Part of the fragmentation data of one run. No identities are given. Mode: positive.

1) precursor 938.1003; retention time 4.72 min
Large: [523.167,439.184,438.188,250.186,580.517,745.985,668.758,290.945,807.075,342.914,393.253,437.820,431.075,411.828]

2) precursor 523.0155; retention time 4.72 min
Large: [250.175,438.181,388.045,201.112,243.914,237.075,251.182,241.041,209.052,366.031,462.983,370.063,167.000,435.994]

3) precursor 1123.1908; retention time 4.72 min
Large: [438.191,616.060,723.436,679.714,883.168,197.071,779.046,461.024,684.345,250.171,659.981,974.700,386.776,558.884]

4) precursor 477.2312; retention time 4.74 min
Large: [250.178,251.179,438.182,195.012,250.215,409.058,323.187,309.362,249.164,437.196,220.228]
Small: [249.941,276.918,293.074]

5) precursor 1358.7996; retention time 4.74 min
Large: [438.188,287.202,429.143,439.186,248.132,439.241,917.872,860.047,660.712,436.164,683.210,814.612,546.481,946.572]

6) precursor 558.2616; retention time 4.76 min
Large: [461.196,462.195,107.968,285.108,411.699,330.107,384.146,494.012,227.205,428.933,200.974,288.922,250.171,497.304]

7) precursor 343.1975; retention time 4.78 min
Large: [240.230,241.237,95.087,130.022,183.170,240.276,241.298,123.113,236.080]
Small: [241.085,101.916,101.013,217.170,228.903]

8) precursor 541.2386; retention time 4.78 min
Large: [308.177,183.107,188.973,461.888,104.053,391.212,452.022,112.077,386.459,238.160,176.859,245.019,238.874,247.158]

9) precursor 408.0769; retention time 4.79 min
Large: [241.088,282.108,283.096,226.815,109.046,146.073,277.050,111.082,325.143,255.026,279.042,340.156,254.112,255.106]

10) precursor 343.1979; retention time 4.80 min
Large: [240.229,183.176,119.059,341.265,122.912,218.904,297.112,187.847,241.235,131.086]
Small: [324.815]

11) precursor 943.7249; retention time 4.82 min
Large: [447.240,426.842,682.196,602.897,184.031,603.870,132.984,586.179,617.829,680.279,823.789,456.310,494.834,717.912]

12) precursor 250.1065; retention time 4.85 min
Large: [109.045,232.218,223.105,139.007,109.023,110.049,232.844,137.096,152.058,150.052]
Small: [227.845]

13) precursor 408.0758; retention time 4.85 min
Large: [340.156,241.087,295.088,261.149,291.121,362.824,135.118,242.106,241.054,391.200,197.079,238.865,283.096,342.167]

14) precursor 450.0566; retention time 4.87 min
Large: [350.131,150.140,282.088,146.018,354.862,228.064,375.146,199.060,107.966,366.972,240.881,351.145,195.106,297.922]

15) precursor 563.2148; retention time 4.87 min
Large: [561.366,168.984,288.918,172.030,229.087,250.051,491.533,314.201,140.077,359.937,314.293,503.322,417.811,526.174]

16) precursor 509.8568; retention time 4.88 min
Large: [340.159,241.084,341.156,255.102,264.009,107.968,283.094,444.213,407.871,118.920,307.060,255.939,172.927,498.792]

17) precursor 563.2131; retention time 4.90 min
Large: [561.356,197.012,249.909,335.167,561.414,545.853,532.823,340.898,351.119,375.057,370.844,482.874,450.981,303.860]

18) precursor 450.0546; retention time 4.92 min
Large: [350.132,322.790,193.957,248.979,231.104,328.374,229.078,232.094,337.050,431.236,136.047,186.989,238.118,352.124]

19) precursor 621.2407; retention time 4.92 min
Large: [374.387,455.999,305.096,398.874,158.954,325.050,331.218,472.042,389.124,440.272,138.046,432.001,255.102,350.869]

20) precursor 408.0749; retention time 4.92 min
Large: [241.087,255.128,290.019,157.093,242.918,284.084,144.028,184.942,248.085,261.120,184.088,242.078,285.976,340.152]

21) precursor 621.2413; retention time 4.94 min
Large: [326.872,355.162,409.444,128.955,169.080,291.084,308.939,322.904,257.131,303.908,539.131,619.176,439.850,503.063]

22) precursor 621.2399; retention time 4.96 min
Large: [524.035,189.096,441.091,374.883,492.897,517.422,298.936,389.255,507.560,571.527,472.985,602.242,253.075,305.183]

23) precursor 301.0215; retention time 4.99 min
Large: [241.085,213.091,242.090,255.100,185.095,142.077]
Small: [214.092,154.078,141.071,168.093,157.101,155.083,153.068,227.111]

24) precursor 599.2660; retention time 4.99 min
Large: [117.092,183.115,494.118,95.078,241.079,283.098,357.059,234.173,284.103,413.890,136.917,391.188,375.065,505.531]

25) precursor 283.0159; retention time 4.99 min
Large: [153.071,214.092,241.087,255.101,198.934,142.078,180.100,213.088,229.102,156.089,256.102,129.073,197.091,102.997]

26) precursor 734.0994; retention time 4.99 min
Large: [340.153,341.156,241.087,283.095,328.129,242.087,395.153,255.114,177.094,176.843,345.068,243.087,346.070,210.110]

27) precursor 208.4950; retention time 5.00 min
Large: [153.069,142.079,197.049,129.069,156.973,147.037,151.004,181.065,154.074,128.060]

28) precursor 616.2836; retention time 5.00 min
Large: [340.071,374.202,337.036,528.898,227.130,101.096,352.399,241.085,341.824,109.050,345.063,345.096,307.088,470.145]

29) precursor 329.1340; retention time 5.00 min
Large: [283.089,255.032,242.078,277.071,218.059,219.072,313.007,303.048,171.897,315.102,327.059,226.094]

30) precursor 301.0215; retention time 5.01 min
Large: [241.085,213.091,255.101,154.079,242.088]
Small: [185.095,142.076,214.092,198.065,157.101,170.073,212.082,128.061,129.070]

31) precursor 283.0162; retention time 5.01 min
Large: [241.086,213.091,141.076,228.082,133.106,142.075,166.076,153.066,133.980,186.929,213.118,198.075,242.087,255.099]

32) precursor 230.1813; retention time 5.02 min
Large: [197.049,127.028,188.044,182.039,173.036,228.272,132.095,143.079,164.028,213.100,168.054,214.089,223.075,180.079]

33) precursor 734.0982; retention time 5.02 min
Large: [340.152,283.094,327.121,250.744,242.087,341.149,262.118,113.069,612.607,159.040,284.087,241.111,691.852,241.085]

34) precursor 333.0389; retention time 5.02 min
Large: [277.072,219.073,190.064,191.074,274.113,279.075,163.078,140.084,111.078,238.933,115.054,285.041,291.077,242.090]

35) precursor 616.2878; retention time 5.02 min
Large: [250.177,308.093,431.005,376.083,364.057,345.075,571.137,368.889,418.820,439.033,241.917,264.197,339.052,353.117]

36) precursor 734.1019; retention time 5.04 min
Large: [340.150,241.085,341.159,600.709,313.274,283.146,567.058,283.097,345.850,653.895,198.799,345.059,360.924,455.846]

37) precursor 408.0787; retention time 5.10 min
Large: [241.084,160.085,283.101,242.079,340.152,161.089,160.807,164.924,243.095,343.423,329.901,282.105,341.155,242.760]

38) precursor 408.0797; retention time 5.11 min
Large: [340.150,241.083,257.142,362.063,340.172,160.087,258.166,109.098,188.000,221.127,255.102,213.092,190.978,110.071]

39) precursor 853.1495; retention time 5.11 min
Large: [438.190,439.190,369.221,175.035,380.205,297.105,367.308,276.931,366.884,458.783,800.141,690.016,301.910,523.953]

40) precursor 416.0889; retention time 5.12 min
Large: [142.086,259.062,360.141,219.063,143.083,102.095,203.069,287.130,305.983,183.980,163.078,348.138,134.933,177.113]

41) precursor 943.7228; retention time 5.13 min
Large: [107.974,451.480,622.896,488.999,530.777,800.107,133.987,530.112,565.120,668.388,198.137,345.174,240.908,756.010]

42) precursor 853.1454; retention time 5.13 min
Large: [438.186,439.186,284.870,172.958,539.330,142.115]
Small: [390.189,149.962,811.055,420.170,529.146,613.967,769.289,169.096]

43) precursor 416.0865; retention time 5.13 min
Large: [100.074,142.085,259.058,219.054,105.076,315.124,360.145,220.071,114.094,102.093,185.053,245.110,276.130,316.127]

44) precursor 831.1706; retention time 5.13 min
Large: [416.208,417.207,142.087,315.126,360.145,321.843]
Small: [672.913,756.536,288.134,356.154,231.056,737.108,282.865,319.882]

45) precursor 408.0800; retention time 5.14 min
Large: [160.089,236.925,291.115,340.181,334.032,147.027,255.141,168.964,241.086,140.011,242.089,271.041,266.129,307.957]

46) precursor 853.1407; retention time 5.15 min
Large: [438.173,439.193,438.200,678.350,294.937,605.167,366.202,255.058,771.659,809.033,226.953,328.962,630.079,619.835]

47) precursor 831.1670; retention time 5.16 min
Large: [416.203,360.148,417.207,303.776,578.256,142.080,143.089,564.512,315.116,175.035,329.880,216.912,329.208,274.113]

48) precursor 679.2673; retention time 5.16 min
Large: [252.101,417.770,271.985,567.125,515.071,554.203,310.287,353.203,333.908,416.157,563.453,613.105,645.146,506.834]

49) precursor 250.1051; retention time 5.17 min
Large: [194.087,133.062,165.103,137.017,183.034,123.104,171.055,121.028,208.104,193.091,149.057,179.086,195.065,194.237]

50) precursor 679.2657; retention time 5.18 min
Large: [407.060,677.686,209.167,409.170,136.003,507.977,389.320,405.816,526.936,434.885,348.944,366.983,676.423,135.007]

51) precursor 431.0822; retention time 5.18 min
Large: [195.065,351.161,319.153,224.138,265.094,274.123,280.860,274.904,250.870,317.331,156.953,139.073,167.067,263.085]

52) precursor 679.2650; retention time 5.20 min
Large: [128.919,239.019,574.128,215.116,361.232,581.318,605.299,488.317,565.107,618.889,675.492,242.112,653.605,433.500]

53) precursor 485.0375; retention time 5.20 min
Large: [194.094,110.130,209.115,109.061,156.846,259.848,195.091,407.984,113.964,409.179,196.100,210.124,310.038,466.261]

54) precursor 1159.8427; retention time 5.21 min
Large: [239.161,943.980,483.119,711.161,132.987,135.004,587.824,889.039,509.355,798.762,237.179,614.761,798.864,355.988]

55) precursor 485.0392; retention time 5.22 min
Large: [194.093,169.046,163.078,195.115,277.017,248.910,134.077,178.124,264.026,132.982,195.095,161.069,142.077,169.933]

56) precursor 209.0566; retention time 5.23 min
Large: [127.057,175.944,104.958]

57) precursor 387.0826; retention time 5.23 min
Large: [175.016,331.132,283.089,276.054,123.120,218.936,334.134,316.276,275.066,115.031,172.077,147.109]
Small: [350.210]

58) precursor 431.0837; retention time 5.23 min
Large: [195.066,152.047,347.993,236.166,351.178,167.075,133.072,158.098,128.051,233.090,265.091,184.037,146.977,135.044]

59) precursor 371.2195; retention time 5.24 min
Large: [268.260,269.269,255.112,257.109,234.865,173.076,195.076,177.946,309.103,266.775,331.715]
Small: [238.011,326.947,315.176]

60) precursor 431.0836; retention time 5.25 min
Large: [195.064,139.074,162.969,349.164,189.085,312.306,279.161,245.138,133.062,138.063,181.087,347.229,152.048]
Small: [196.071]

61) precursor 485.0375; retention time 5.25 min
Large: [194.090,212.082,224.108,223.914,209.104,249.070,327.016,305.952,396.151,106.013,320.844,163.073,482.262,195.098]

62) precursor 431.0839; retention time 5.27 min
Large: [195.064,152.043,112.950,156.042,185.080,383.175,109.066,195.092,153.051,168.956,196.065,232.103,321.850,137.019]

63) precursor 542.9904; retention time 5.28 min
Large: [437.200,438.199,517.177,442.501,134.954,107.085,152.982,301.063,527.937,245.022,330.957,442.228,180.031,291.057]

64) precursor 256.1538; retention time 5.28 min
Large: [135.076,107.085,130.101,137.061,95.094,134.067]

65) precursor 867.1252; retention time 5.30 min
Large: [453.166,454.169,455.168]
Small: [456.182,412.049,422.670,308.981]

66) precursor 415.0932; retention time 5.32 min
Large: [119.086,135.080,120.087,107.087,104.062]
Small: [108.086,117.072,136.088,340.875,113.141,113.084,115.058,219.063,147.071]

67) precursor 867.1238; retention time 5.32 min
Large: [453.166,454.168,455.168]
Small: [456.164,372.406,454.275,367.342,132.982,139.938,345.688]

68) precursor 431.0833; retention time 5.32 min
Large: [195.065,152.047,196.066,119.084,197.071,139.075,135.082,167.062,109.070,124.049,167.080,198.967]
Small: [154.027,137.022]

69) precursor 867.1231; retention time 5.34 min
Large: [453.169,454.169,455.166,455.217,631.739,403.786,437.937,662.002]
Small: [328.313,338.041,465.921,297.252,454.230,146.179]

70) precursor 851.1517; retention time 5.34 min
Large: [437.195,438.194,260.233,439.209,133.989,320.730,293.831,437.255,524.354,128.955,494.928,641.788,372.202,408.237]

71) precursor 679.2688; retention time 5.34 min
Large: [677.441,508.847,437.194,203.964,438.190,240.915,335.929,407.787,498.174,544.566,331.218,314.269,574.095,636.776]

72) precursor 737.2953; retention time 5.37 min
Large: [418.214,143.125,343.124,378.011,300.921,436.988,726.292,656.177,437.191,565.235,734.387,465.144,331.845,488.168]

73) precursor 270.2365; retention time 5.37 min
Large: [158.193,135.111,156.179,149.022,109.100,178.073,233.853,149.127,139.964]

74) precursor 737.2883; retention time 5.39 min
Large: [565.118,690.005,345.913,523.288,401.836,551.218,288.938,506.762,549.607,334.206,418.246,453.889,584.705,520.959]

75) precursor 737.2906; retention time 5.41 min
Large: [132.980,471.255,291.199,320.915,435.217,173.099,484.060,632.264,654.440,694.860,539.085,328.933,511.103,283.089]

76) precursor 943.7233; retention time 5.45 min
Large: [267.846,282.952,469.201,437.174,107.981,333.094,475.138,437.190,600.354,684.605,420.096,690.999,524.805,424.407]

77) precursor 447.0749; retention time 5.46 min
Large: [195.064,279.122,373.278,366.149,233.117,124.055,171.066,230.109,109.067,234.014,164.911,357.126,135.005,196.067]

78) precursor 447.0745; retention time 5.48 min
Large: [195.062,167.071,221.041,279.118,365.156,310.115,142.081,157.066,419.175,214.940,299.218,107.964,145.062,262.102]

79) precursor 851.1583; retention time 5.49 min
Large: [437.187,438.186,675.976,807.982,808.018,241.911,695.091,625.805,297.956,132.994,788.574,849.452,238.957,348.015]

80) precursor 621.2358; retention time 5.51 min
Large: [169.010,344.804,315.183,415.974,601.671,467.082,618.230,441.137,551.120,506.291,271.053,574.166,265.178,282.961]

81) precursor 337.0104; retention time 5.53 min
Large: [135.043,185.059,209.062,219.082,231.081,203.082,274.066,289.082,247.075,262.063,202.075,261.094,129.070,249.086]

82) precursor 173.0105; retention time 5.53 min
Large: [115.054,116.057,113.860,138.960]
Small: [148.110,143.048,116.846]

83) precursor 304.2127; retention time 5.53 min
Large: [212.239,135.037,114.017,213.240,285.128,110.973,262.070,243.135,115.054,205.083,214.232,149.018,131.954]
Small: [203.855]

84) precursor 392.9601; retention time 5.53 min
Large: [135.044,108.998,105.032,231.032,266.073,170.018,168.044,206.045,249.044,114.006,290.043,319.096,261.047,131.048]

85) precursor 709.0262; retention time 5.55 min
Large: [173.060,135.043,185.059,174.062,203.069,187.074,143.050,233.080,145.064]
Small: [161.058,151.038,289.084,157.065,337.105]

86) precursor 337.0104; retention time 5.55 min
Large: [135.043,237.056,266.053,209.059,231.080,185.059,261.088,187.075,203.085,189.070,246.071,304.081,181.057,262.089]

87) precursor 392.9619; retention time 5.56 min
Large: [135.043,187.073,127.006,141.022,131.050,168.047,145.045,151.038,157.820,149.035,277.033,187.005,266.054,205.023]

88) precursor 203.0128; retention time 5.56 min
Large: [115.056,128.071,127.056,155.047,185.056,171.040,116.055,142.039,157.063,142.906,143.048,115.120,156.154]

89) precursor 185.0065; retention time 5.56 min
Large: [127.055,130.961,170.073,129.071,156.055,155.053,157.066,156.971,97.964,171.089,147.003]

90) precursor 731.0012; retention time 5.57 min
Large: [377.099,378.102,299.081]
Small: [251.081,148.818,145.110,143.048,192.022,461.327,224.060,610.304,342.844,265.105,174.942]

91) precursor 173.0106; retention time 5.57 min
Large: [115.054,159.092,100.991,106.072,106.984,113.841,118.041,114.999]

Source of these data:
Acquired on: maXis
Run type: standard
Method: Bruker maXis qTOF, positive ESI, C18 reversed phase LC-MS/MS
Material: natural product library compound MLS001158712
Title: NIH Natural Products Library
Repository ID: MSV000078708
